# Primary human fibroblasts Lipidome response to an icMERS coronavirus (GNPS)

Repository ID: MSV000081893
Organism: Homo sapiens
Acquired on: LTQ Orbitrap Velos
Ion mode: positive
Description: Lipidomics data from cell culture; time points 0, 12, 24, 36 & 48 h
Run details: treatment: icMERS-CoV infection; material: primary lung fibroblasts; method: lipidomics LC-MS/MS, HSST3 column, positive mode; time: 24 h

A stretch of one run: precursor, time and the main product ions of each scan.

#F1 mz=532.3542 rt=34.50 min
514.4203/999|476.3487/946|515.3842/559
472.3797/322|475.4856/223|473.2680/164
474.4550/158|497.3380/111|447.1533/108
489.2766/80|429.3853/76|500.5462/72
504.7212/68|455.3648/67|448.4344/50
477.0515/49|402.3975/48|362.9606/46

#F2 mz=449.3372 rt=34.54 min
431.4206/999|389.4430/199|432.3987/138
391.3991/102|433.2246/58|393.3719/56
421.4407/54|375.4275/51|319.3554/49
407.3999/48|123.0949/42|321.3835/37
392.4350/33|417.4300/32|307.3837/31
181.1378/30|109.1069/27|349.4343/25

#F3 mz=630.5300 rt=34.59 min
518.5032/999|519.4849/191|476.5020/141
475.4999/69|363.4187/25|612.6578/23

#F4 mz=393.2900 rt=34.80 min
281.1382/999|375.4050/998|280.2067/634
148.9898/589|335.3565/502|149.9968/477
151.0123/352|113.0670/244|114.1026/178
263.2249/176|279.1526/161|376.3624/156
262.1826/151|168.0052/116|261.0703/94
357.3938/92|167.0655/87|169.0769/82

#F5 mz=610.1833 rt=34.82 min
355.0685/999|285.0088/982|221.0834/536
299.0607/483|149.0443/447|239.0939/320
281.0502/297|400.9832/252|418.9941/168
344.9751/146|167.0549/145|266.9981/120
415.0355/86|225.0419/70|359.0279/35
326.9643/33|268.9774/32|339.0374/26

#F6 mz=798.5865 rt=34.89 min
207.9972/999|184.0725/899|591.5305/226
120.9659/177|162.9542/104|112.9510/63
556.5123/62|526.2975/58|148.8429/57
701.2005/57|155.8584/53|160.8917/53
418.1640/51|323.8604/51|151.8089/49
174.8847/49|103.1208/48|97.0866/45

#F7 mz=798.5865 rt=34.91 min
739.4811/999|780.6198/556|613.6696/395
591.6495/376|711.4336/370|700.7574/188
740.5669/181|208.1345/167|668.6741/158
755.6757/133|713.6321/112|686.5696/107
781.5634/102|754.8625/93|762.7693/88
695.6222/81|704.8325/81|771.7040/76

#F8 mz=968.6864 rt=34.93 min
227.1727/999|951.7202/199|594.2461/145
531.3979/44|359.2197/38|487.3797/35
725.6179/21|271.1594/21

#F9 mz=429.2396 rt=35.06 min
341.0826/999|318.9749/884|411.4148/312
373.4250/63|209.0217/59|359.1496/57
345.3311/53|371.3134/50|369.3501/46
331.3720/38|393.1866/31|317.3206/26
323.3876/26|163.1994/24|161.1561/24
412.3859/24|355.3563/24|394.3441/24

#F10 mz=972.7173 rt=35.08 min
227.1689/999|955.7795/108|359.2990/68
271.1700/52|228.1869/31|255.2853/25
954.8451/23

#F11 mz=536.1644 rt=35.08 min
299.0610/999|281.0504/602|149.0444/542
415.0355/374|344.9753/238|104.1068/153
167.0550/152|359.0277/146|221.0836/104
223.0629/97|341.0170/81|239.0941/69
240.0987/62|184.0726/61|326.9647/57
225.0419/45|181.0256/38|147.0651/34

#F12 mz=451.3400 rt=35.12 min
433.4033/999|415.3831/134|392.3282/132
434.4058/80|391.3860/77|329.2735/59
393.4039/54|432.4539/47|395.3365/41
419.4142/39|405.3733/35|351.4289/34
311.3220/34|293.3385/32|193.2048/31
367.0702/31|377.3727/31|349.3127/30

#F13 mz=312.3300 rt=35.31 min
312.3256/999|312.3605/193|311.3152/129
312.2827/16|312.2528/12|312.2200/8
312.1519/5

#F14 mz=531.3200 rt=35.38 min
475.2863/999|419.2121/92|513.4825/26

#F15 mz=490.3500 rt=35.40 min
473.3846/999|472.5075/204|273.0819/169
455.3042/90|434.3903/69|329.2492/48
433.4960/33|151.1207/26|471.6734/24
454.2242/22|432.3701/21|430.5096/21

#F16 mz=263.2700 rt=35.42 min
132.1378/999|245.2249/22

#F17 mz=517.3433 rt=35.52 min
461.3290/999|443.3246/147|499.3860/106
474.3800/94|405.2455/48|462.0406/40
387.2476/30

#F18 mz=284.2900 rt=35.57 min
224.2175/999|267.2284/601|223.1079/325
242.2403/231|249.2979/213|248.2780/200
153.1782/187|150.0804/174|182.1708/159
227.1436/147|256.1886/134|135.1659/129
186.0972/118|269.2393/102|178.1767/95

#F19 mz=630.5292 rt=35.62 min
518.4662/999|476.5056/111|475.4913/83
519.1898/48|363.3318/26|615.5895/24

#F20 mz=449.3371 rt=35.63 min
431.3675/999|389.3505/231|375.4218/85
393.3183/82|413.4315/78|391.4832/76
432.3426/73|417.4123/66|376.2899/65
229.1181/53|419.4374/50|123.1041/47
433.2221/44|403.3625/39|347.3137/37
305.2112/28|327.3421/27|349.3432/26

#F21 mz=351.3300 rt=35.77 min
333.3148/999|321.3279/149|305.3172/138
267.2038/133|315.3325/116|207.1582/90
239.2487/90|253.2011/76|281.2702/68
137.1725/64|295.2698/64|183.1345/63
225.1812/62|165.1112/61|221.2762/60
123.1433/59|211.1643/55|151.1521/52

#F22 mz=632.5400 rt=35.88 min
520.4716/999|519.5247/675|477.4675/187
478.4788/108|518.5266/93|476.5146/87
521.1308/46|617.6102/39|364.3803/31
503.4872/23|560.5801/21|614.5308/21

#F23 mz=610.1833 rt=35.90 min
355.0689/999|285.0090/361|221.0836/283
299.0610/228|149.0445/214|239.0942/180
281.0506/137|400.9837/130|415.0355/96
418.9943/86|167.0551/67|344.9751/67
266.9983/50|225.0425/27

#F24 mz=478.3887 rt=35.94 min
460.4659/999|461.4299/580|459.7592/353
418.4890/181|364.3767/144|366.3917/110
420.3492/95|393.2581/91|443.4478/86
435.4538/71|419.4499/67|405.4918/66
348.3936/66|391.2940/57|209.1375/57
307.3530/50|320.3305/45|305.2184/44

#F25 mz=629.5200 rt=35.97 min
518.4644/999|517.4617/906|476.4621/216
475.4698/214|431.3661/178|543.5407/172
487.4599/67|615.5904/50|363.3171/48
611.6093/47|364.2976/45|461.5116/41
501.4809/38|599.5565/32|558.6421/28
389.3878/21

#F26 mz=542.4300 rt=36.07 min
542.4292/999|342.3262/566|341.3232/497
123.1165/306|340.3200/256|124.1198/154
284.2651/44|301.2921/39|125.1231/36
302.2953/32|285.2682/30|283.2624/27
368.3409/27|424.4028/22|300.2896/22
242.1459/16|367.3394/15

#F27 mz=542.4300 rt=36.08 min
341.3634/999|342.3726/748|340.3771/507
525.3428/59|284.2819/58|424.5110/45
524.3608/43|301.3045/39|283.2282/33
285.3035/30|368.3885/25|367.4227/25
123.1488/24

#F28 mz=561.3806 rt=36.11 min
543.5311/999|503.5424/405|501.3886/381
542.8763/378|544.4869/366|502.3741/248
529.4731/157|525.7908/118|476.3135/112
526.5204/103|487.4520/99|519.4392/98
545.2115/90|251.2545/83|517.3046/83
516.2684/81|461.4949/68|435.4897/68

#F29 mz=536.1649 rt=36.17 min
299.0608/999|281.0503/591|149.0443/505
415.0352/454|344.9750/201|359.0273/160
167.0549/144|223.0628/102|221.0834/99
341.0164/79|239.0940/61|326.9644/46
225.0417/37|104.1067/33|147.0650/32
503.1053/26|355.0682/21

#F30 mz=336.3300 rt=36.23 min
319.3510/999|301.3090/373|318.3269/85
226.2462/55|184.1347/47|240.2481/41
254.2864/38|266.2749/32|252.3156/30
280.3242/27|235.2371/23|224.2767/22
221.2692/21

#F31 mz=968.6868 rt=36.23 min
227.1996/999|283.2623/204|171.1373/189
255.2308/46|199.1682/39

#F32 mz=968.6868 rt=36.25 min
227.1942/999|283.2712/381|951.9214/149
951.1915/118|255.2745/71|815.7129/36
359.4243/31|228.0829/27|928.9379/27
939.8239/24|594.3600/23|884.7390/22
725.5005/22

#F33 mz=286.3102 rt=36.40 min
268.2854/999|269.2231/429|177.1563/354
186.8747/60|240.2556/58|251.2204/56
254.2122/54|154.1046/53|250.1951/51
258.2908/44|270.0762/36|226.2099/36
243.1926/32|198.1616/31|211.2015/29
225.1945/27

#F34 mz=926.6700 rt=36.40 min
227.1995/999|228.2030/507|255.2307/167
229.2056/134|199.1682/128|256.2342/76
283.2620/68|200.1714/58|133.0853/40
99.0436/24|257.2367/23

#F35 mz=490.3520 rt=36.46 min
473.3836/999|472.7097/282|455.2556/240
329.1521/142|151.0977/66|471.8296/42
378.3845/38|434.3371/27|273.2066/21

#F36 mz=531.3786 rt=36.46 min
377.1867/999|419.1965/950|433.2485/588
475.2585/405|363.1371/142|227.0815/83
489.3140/78|109.1011/65|264.9137/60
95.0855/42|321.1249/41|123.1173/39
97.1013/35|269.0955/34|308.3303/31
106.8916/31|292.2003/26|325.1505/26

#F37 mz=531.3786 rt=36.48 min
475.2923/999|513.5331/201|419.3213/63
471.4582/47|489.4533/44|473.4492/41
514.3949/28|499.4804/24|433.4035/21

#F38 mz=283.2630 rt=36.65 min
265.1725/999|247.2388/269|266.3231/264
248.2679/181|177.1880/85|237.2691/84
241.2453/84|223.2211/74|227.1849/66
205.2394/65|123.1154/64|195.1631/60
121.1197/58|135.0779/57|225.1941/56
219.2156/53|165.1636/52|251.2736/52

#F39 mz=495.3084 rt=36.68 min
477.4809/999|476.5077/274|439.3606/170
463.5251/146|435.4348/119|478.4694/116
340.6934/85|453.4583/56|459.5590/54
449.5301/46|411.3112/40|421.5168/39
410.3819/35|451.3956/33|376.9994/32
257.1891/29|436.3669/27|397.4470/27

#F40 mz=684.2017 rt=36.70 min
359.0275/999|355.0688/505|341.0168/500
221.0835/327|149.0444/308|225.0421/300
285.0089/236|429.0869/226|239.0941/217
299.0610/184|281.0504/102|400.9831/95
167.0549/92|418.9938/63|223.0630/61
475.0019/48|324.9829/36|552.6057/35

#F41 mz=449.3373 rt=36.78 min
431.4091/999|413.4686/133|433.2314/100
349.3502/89|432.3213/84|123.0939/64
393.3916/60|417.4030/59|419.5005/51
403.3659/45|207.2163/29|291.1778/26
405.3307/23|373.4038/23|205.2260/22
235.2386/22|309.3372/22|151.1449/21

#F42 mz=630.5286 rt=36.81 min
519.4068/999|477.4078/590|476.4032/582
630.5255/335|518.4029/333|364.2785/234
363.2730/127|475.3976/123|502.4177/121
433.3416/115|432.3381/95|365.2833/81
559.4863/73|390.2932/69|140.1066/68
545.4669/44|389.2885/41|616.5073/41

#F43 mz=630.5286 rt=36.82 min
519.4689/999|518.4971/293|476.4723/109
477.4894/83|545.5937/45|613.5244/39
364.3367/31|432.3597/29|433.4201/26
616.5933/24|489.4623/23|520.6047/20

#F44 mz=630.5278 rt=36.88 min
518.4832/999|517.5614/133|476.4823/82
432.4100/65|475.4894/63|544.5483/57
431.4198/41|488.5426/25|615.6134/23
519.3726/21|363.3058/20

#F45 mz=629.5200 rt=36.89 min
629.5198/999|517.3959/355|431.3353/183
543.4600/76|475.3976/76|487.3977/27
461.3334/26|614.4968/17|363.2734/16
557.4753/9|500.4045/9|364.2810/8

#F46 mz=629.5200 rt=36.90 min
517.4408/999|431.3999/209|543.5679/160
487.4910/88|475.4831/55|461.3816/46
518.1674/37|364.3390/30|599.6061/23

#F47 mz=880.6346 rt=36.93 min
227.1483/999|863.6494/249|487.3990/64
227.7937/39|531.4695/30|793.7434/27
862.4861/25|359.2314/20

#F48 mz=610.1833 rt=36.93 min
355.0685/999|285.0087/353|221.0833/285
299.0608/247|149.0443/199|239.0939/190
281.0503/157|400.9832/122|415.0352/95
418.9937/84|344.9750/68|167.0548/57
266.9978/50|225.0416/30

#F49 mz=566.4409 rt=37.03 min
548.5683/999|549.4824/745|369.4250/544
531.4865/166|506.4265/125|507.5138/116
534.5173/115|492.5762/80|530.6019/74
503.5957/72|508.3887/67|505.5101/66
462.5568/62|366.3580/62|522.4404/60
547.8965/60|338.3206/59|479.4962/55

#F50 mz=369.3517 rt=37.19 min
243.1818/999|287.2506/800|259.2036/761
233.1953/685|257.1655/611|161.0946/589
203.1376/527|273.2463/523|135.0459/482
215.1312/419|189.1013/398|310.3177/361
147.0571/352|351.3224/342|229.1515/319
175.1306/312|313.2301/280|219.1885/267

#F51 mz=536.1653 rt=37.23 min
299.0608/999|149.0443/647|281.0503/595
344.9751/341|167.0549/187|415.0352/150
359.0271/136|221.0834/112|225.0419/89
223.0628/85|326.9648/77|239.0938/74
341.0167/70|147.0649/39|355.0690/32
283.0294/26

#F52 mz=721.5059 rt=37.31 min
571.5125/999|703.7675/348|704.6702/252
702.9559/229|663.6056/229|184.0690/221
606.6521/162|661.7003/153|647.4364/149
645.5922/128|623.6448/107|662.7904/93
603.6468/78|597.5936/71|361.3539/70
451.4576/70|658.2985/62|634.4614/61

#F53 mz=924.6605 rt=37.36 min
227.1995/999|283.2621/160|171.1372/147
199.1684/49|255.2309/46|111.0436/27

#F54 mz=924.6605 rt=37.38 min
227.1802/999|283.2713/314|907.8486/217
255.2132/103|906.5295/62|907.1703/52
665.6788/37|664.6787/28|228.1764/24
739.8920/24|839.3680/22

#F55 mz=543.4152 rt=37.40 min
431.2335/999|487.2958/858|431.3357/800
500.4045/247|389.3379/238|281.1296/220
375.1709/100|225.0672/100|277.2116/91
388.2816/58|469.2832/55|528.4346/55
123.1162/46|109.1009/34|347.1738/32
342.3286/29|469.4073/29|341.3177/29

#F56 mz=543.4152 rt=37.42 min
487.3667/999|431.3336/747|500.4367/368
525.4148/332|526.4179/195|483.3933/70
485.4818/66|469.4597/54|508.3416/42
281.1201/35|527.2957/31|497.6841/30
472.4805/29|528.5765/29|507.6726/25
417.3199/25|499.4119/24|496.4840/23

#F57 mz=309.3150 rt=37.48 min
291.2597/999|109.1011/379|97.1176/322
123.1296/276|95.0807/205|165.1042/180
111.0813/175|83.1197/136|193.2220/110
137.1136/104|249.2630/103|253.3037/102
197.0501/95|292.2572/92|267.2322/88
151.0786/85|225.2458/77|263.2674/57

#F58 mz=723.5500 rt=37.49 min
691.4723/999|184.0724/238|629.5173/139
505.3450/110|603.5258/95|146.9817/70
625.5097/65|133.0858/54|503.3678/52
577.5077/51|211.0914/42|436.6689/42
712.1113/41|441.2429/40|125.9544/38
110.0237/37|177.8861/36|183.2202/36

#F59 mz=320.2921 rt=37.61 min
302.3230/999|303.2017/162|193.8194/157
163.9975/155|264.2964/149|179.1897/141
152.0578/136|109.1064/83|189.0722/79
95.0837/79|263.2240/77|200.9441/66
219.1631/59|178.1551/56|190.2187/52
183.0422/50|273.2240/49|248.2911/49

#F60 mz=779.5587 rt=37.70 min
761.7247/999|721.6882/652|719.7496/380
762.6665/373|705.6558/317|720.5853/316
594.5425/270|694.8601/261|717.4186/242
593.6761/239|578.0884/229|744.7284/195
743.5436/190|655.7815/190|591.5423/181
605.6414/178|703.5845/176|387.1053/172
